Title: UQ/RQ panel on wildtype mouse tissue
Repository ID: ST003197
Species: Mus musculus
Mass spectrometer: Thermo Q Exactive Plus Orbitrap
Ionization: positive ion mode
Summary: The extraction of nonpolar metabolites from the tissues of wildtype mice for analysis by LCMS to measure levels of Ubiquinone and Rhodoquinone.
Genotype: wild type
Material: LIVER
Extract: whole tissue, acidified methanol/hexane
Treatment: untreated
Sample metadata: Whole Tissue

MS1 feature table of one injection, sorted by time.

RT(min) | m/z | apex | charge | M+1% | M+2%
9.66 | 871.732 | 3.0e4 | 1 | 66 | -
9.66 | 943.717 | 2.9e4 | - | - | -
9.66 | 932.687 | 2.9e4 | - | - | -
9.66 | 940.746 | 2.8e4 | - | - | -
9.66 | 841.698 | 2.6e4 | - | - | -
9.66 | 799.565 | 2.3e4 | - | - | -
9.66 | 655.491 | 2.2e4 | - | - | -
9.66 | 951.697 | 2.2e4 | - | - | -
9.66 | 926.705 | 2.1e4 | - | - | -
9.66 | 658.513 | 2.0e4 | - | - | -
9.66 | 953.732 | 2.0e4 | - | - | -
9.66 | 632.641 | 2.0e4 | - | - | -
9.66 | 942.714 | 2.0e4 | - | - | -
9.66 | 827.607 | 1.7e4 | - | - | -
9.67 | 677.476 | 2.2e4 | - | - | -
9.67 | 642.514 | 1.8e4 | - | - | -
9.67 | 796.532 | 1.8e4 | - | - | -
9.68 | 773.567 | 2.1e4 | - | - | -
9.68 | 683.430 | 1.9e4 | - | - | -
9.68 | 737.533 | 1.7e4 | - | - | -
9.68 | 899.751 | 2.7e4 | - | - | -
9.69 | 916.689 | 2.9e4 | - | - | -
9.69 | 879.651 | 2.8e4 | 1 | 61 | -
9.69 | 857.664 | 2.3e4 | - | - | -
9.69 | 940.736 | 2.2e4 | - | - | -
9.69 | 890.689 | 2.1e4 | - | - | -
9.69 | 649.448 | 2.1e4 | - | - | -
9.69 | 640.594 | 1.8e4 | - | - | -
9.69 | 924.764 | 3.1e4 | - | - | -
9.69 | 896.543 | 2.0e4 | - | - | -
9.69 | 927.718 | 2.9e4 | - | - | -
9.69 | 696.653 | 2.5e4 | - | - | -
9.69 | 839.670 | 2.1e4 | - | - | -
9.69 | 679.473 | 2.0e4 | - | - | -
9.69 | 775.573 | 1.9e4 | - | - | -
9.69 | 600.471 | 1.9e4 | - | - | -
9.70 | 610.628 | 5.0e4 | - | - | -
9.70 | 665.460 | 3.1e4 | - | - | -
9.70 | 614.483 | 1.8e4 | - | - | -
9.70 | 953.482 | 2.8e4 | - | - | -
9.70 | 872.728 | 2.3e4 | - | - | -
9.70 | 608.384 | 2.2e4 | - | - | -
9.70 | 870.534 | 5.6e4 | - | - | -
9.70 | 856.587 | 4.5e4 | - | - | -
9.70 | 858.599 | 5.3e4 | - | - | -
9.71 | 896.742 | 5.3e4 | - | - | -
9.71 | 931.986 | 4.7e4 | - | - | -
9.71 | 620.430 | 3.0e4 | - | - | -
9.71 | 985.417 | 5.1e4 | - | - | -
9.71 | 726.505 | 4.5e4 | - | - | -
9.71 | 795.576 | 4.4e4 | - | - | -
9.71 | 779.563 | 4.3e4 | - | - | -
9.71 | 604.533 | 4.0e4 | - | - | -
9.71 | 719.539 | 2.9e4 | - | - | -
9.71 | 652.445 | 2.8e4 | - | - | -
9.71 | 819.572 | 2.8e4 | - | - | -
9.71 | 782.002 | 2.7e4 | - | - | -
9.71 | 621.410 | 2.4e4 | - | - | -
9.71 | 651.439 | 2.2e4 | - | - | -
9.71 | 628.526 | 2.1e4 | - | - | -
9.71 | 959.375 | 4.6e4 | - | - | -
9.71 | 835.023 | 4.6e4 | - | - | -
9.71 | 706.532 | 3.9e4 | - | - | -
9.71 | 914.960 | 3.5e4 | - | - | -
9.71 | 669.421 | 3.1e4 | - | - | -
9.71 | 650.427 | 2.9e4 | - | - | -
9.71 | 763.996 | 2.8e4 | - | - | -
9.71 | 871.719 | 2.6e4 | - | - | -
9.71 | 731.560 | 1.9e4 | - | - | -
9.71 | 796.023 | 5.3e4 | - | - | -
9.71 | 929.938 | 5.1e4 | - | - | -
9.71 | 813.040 | 5.0e4 | - | - | -
9.71 | 702.188 | 4.4e4 | - | - | -
9.71 | 647.484 | 2.1e4 | - | - | -
9.71 | 818.563 | 5.2e4 | - | - | -
9.71 | 935.929 | 5.0e4 | - | - | -
9.71 | 919.935 | 3.9e4 | - | - | -
9.71 | 729.564 | 2.1e4 | - | - | -
9.71 | 717.527 | 1.8e4 | - | - | -
9.72 | 611.244 | 4.8e4 | 2 | 50 | -
9.72 | 977.909 | 4.2e4 | - | - | -
9.72 | 869.979 | 5.4e4 | - | - | -
9.72 | 920.457 | 5.4e4 | - | - | -
9.72 | 603.806 | 4.2e4 | - | - | -
9.72 | 786.023 | 4.2e4 | - | - | -
9.72 | 950.470 | 3.9e4 | - | - | -
9.72 | 833.944 | 3.7e4 | - | - | -
9.72 | 763.004 | 3.3e4 | - | - | -
9.72 | 618.649 | 3.0e4 | - | - | -
9.72 | 644.495 | 2.9e4 | - | - | -
9.72 | 643.127 | 2.8e4 | - | - | -
9.72 | 633.153 | 2.6e4 | - | - | -
9.72 | 991.401 | 5.6e4 | - | - | -
9.72 | 819.450 | 5.5e4 | - | - | -
9.72 | 858.967 | 4.3e4 | - | - | -
9.72 | 619.141 | 3.7e4 | - | - | -
9.72 | 631.646 | 2.8e4 | - | - | -
9.72 | 701.190 | 2.7e4 | - | - | -
9.72 | 888.973 | 5.2e4 | - | - | -
9.72 | 934.930 | 4.9e4 | - | - | -
9.72 | 989.393 | 4.6e4 | - | - | -
9.72 | 957.389 | 4.5e4 | - | - | -
9.72 | 937.945 | 4.2e4 | - | - | -
9.72 | 631.771 | 3.3e4 | - | - | -
9.72 | 609.136 | 3.2e4 | - | - | -
9.72 | 602.521 | 2.3e4 | - | - | -
9.72 | 610.642 | 2.0e4 | - | - | -
9.73 | 976.392 | 6.0e4 | - | - | -
9.73 | 773.575 | 5.1e4 | - | - | -
9.73 | 943.931 | 5.0e4 | - | - | -
9.73 | 619.308 | 4.3e4 | - | - | -
9.73 | 949.940 | 4.0e4 | - | - | -
9.73 | 782.968 | 3.9e4 | - | - | -
9.73 | 619.653 | 3.0e4 | - | - | -
9.73 | 629.136 | 2.8e4 | - | - | -
9.73 | 994.403 | 3.9e4 | - | - | -
9.73 | 774.588 | 3.6e4 | - | - | -
9.73 | 614.137 | 2.6e4 | - | - | -
9.73 | 818.444 | 4.7e4 | - | - | -
9.73 | 610.126 | 3.3e4 | - | - | -
9.73 | 663.341 | 3.1e4 | - | - | -
9.73 | 985.402 | 6.0e4 | - | - | -
9.73 | 963.420 | 5.9e4 | - | - | -
9.73 | 951.917 | 5.8e4 | - | - | -
9.73 | 832.978 | 4.4e4 | - | - | -
9.73 | 831.170 | 3.1e4 | - | - | -
9.73 | 942.440 | 5.9e4 | - | - | -
9.73 | 966.404 | 5.8e4 | - | - | -
9.73 | 911.956 | 5.6e4 | - | - | -
9.73 | 974.400 | 5.5e4 | - | - | -
9.73 | 748.538 | 5.3e4 | - | - | -
9.73 | 881.980 | 5.2e4 | - | - | -
9.73 | 996.396 | 5.0e4 | - | - | -
9.73 | 964.401 | 4.6e4 | - | - | -
9.73 | 609.645 | 4.5e4 | - | - | -
9.73 | 698.432 | 4.2e4 | - | - | -
9.73 | 803.154 | 3.7e4 | - | - | -
9.74 | 936.926 | 5.3e4 | 2 | 180 | -
9.74 | 751.517 | 4.4e4 | - | - | -
9.74 | 770.993 | 3.8e4 | - | - | -
9.74 | 731.549 | 3.1e4 | - | - | -
9.74 | 603.626 | 2.7e4 | - | - | -
9.74 | 630.631 | 2.2e4 | - | - | -
9.74 | 728.555 | 5.7e4 | - | - | -
9.74 | 933.937 | 5.3e4 | - | - | -
9.74 | 767.983 | 4.8e4 | - | - | -
9.74 | 938.935 | 4.6e4 | - | - | -
9.74 | 702.532 | 3.6e4 | - | - | -
9.74 | 910.958 | 5.7e4 | - | - | -
9.74 | 809.163 | 5.0e4 | - | - | -
9.74 | 764.979 | 4.7e4 | - | - | -
9.74 | 816.822 | 4.3e4 | - | - | -
9.74 | 726.513 | 3.3e4 | - | - | -
9.74 | 763.505 | 5.9e4 | - | - | -
9.74 | 830.965 | 5.5e4 | - | - | -
9.74 | 991.408 | 5.5e4 | - | - | -
9.74 | 782.010 | 5.2e4 | - | - | -
9.74 | 723.512 | 5.2e4 | - | - | -
9.74 | 765.063 | 3.8e4 | - | - | -
9.74 | 602.519 | 2.7e4 | - | - | -
9.74 | 627.630 | 2.4e4 | - | - | -
9.75 | 614.621 | 3.8e4 | - | - | -
9.75 | 758.428 | 3.3e4 | - | - | -
9.75 | 636.388 | 2.1e4 | - | - | -
9.75 | 913.481 | 5.9e4 | - | - | -
9.75 | 869.962 | 4.9e4 | - | - | -
9.75 | 602.798 | 2.6e4 | - | - | -
9.75 | 940.457 | 5.5e4 | - | - | -
9.75 | 935.444 | 4.4e4 | - | - | -
9.75 | 832.933 | 3.6e4 | - | - | -
9.75 | 871.973 | 5.6e4 | - | - | -
9.75 | 761.733 | 2.6e4 | - | - | -
9.75 | 782.961 | 3.6e4 | - | - | -
9.75 | 707.539 | 2.4e4 | - | - | -
9.76 | 828.008 | 5.5e4 | - | - | -
9.76 | 773.582 | 4.5e4 | - | - | -
9.76 | 858.599 | 3.7e4 | - | - | -
9.76 | 836.031 | 5.6e4 | - | - | -
9.76 | 941.467 | 4.6e4 | - | - | -
9.76 | 899.970 | 4.4e4 | - | - | -
9.76 | 807.996 | 3.6e4 | - | - | -
9.76 | 942.472 | 5.7e4 | - | - | -
9.76 | 903.483 | 5.7e4 | - | - | -
9.76 | 798.017 | 5.5e4 | - | - | -
9.76 | 947.493 | 5.1e4 | - | - | -
9.76 | 858.960 | 4.9e4 | - | - | -
9.76 | 872.979 | 4.6e4 | - | - | -
9.77 | 795.012 | 5.7e4 | - | - | -
9.77 | 763.504 | 5.2e4 | - | - | -
9.77 | 810.026 | 4.1e4 | - | - | -
9.77 | 830.976 | 3.2e4 | - | - | -
9.77 | 743.553 | 2.4e4 | - | - | -
9.77 | 847.968 | 5.7e4 | - | - | -
9.77 | 945.475 | 5.5e4 | - | - | -
9.77 | 786.023 | 4.4e4 | - | - | -
9.77 | 870.459 | 5.9e4 | - | - | -
9.77 | 881.464 | 5.8e4 | - | - | -
9.77 | 892.461 | 5.4e4 | - | - | -
9.77 | 799.516 | 5.4e4 | - | - | -
9.77 | 934.504 | 3.8e4 | - | - | -
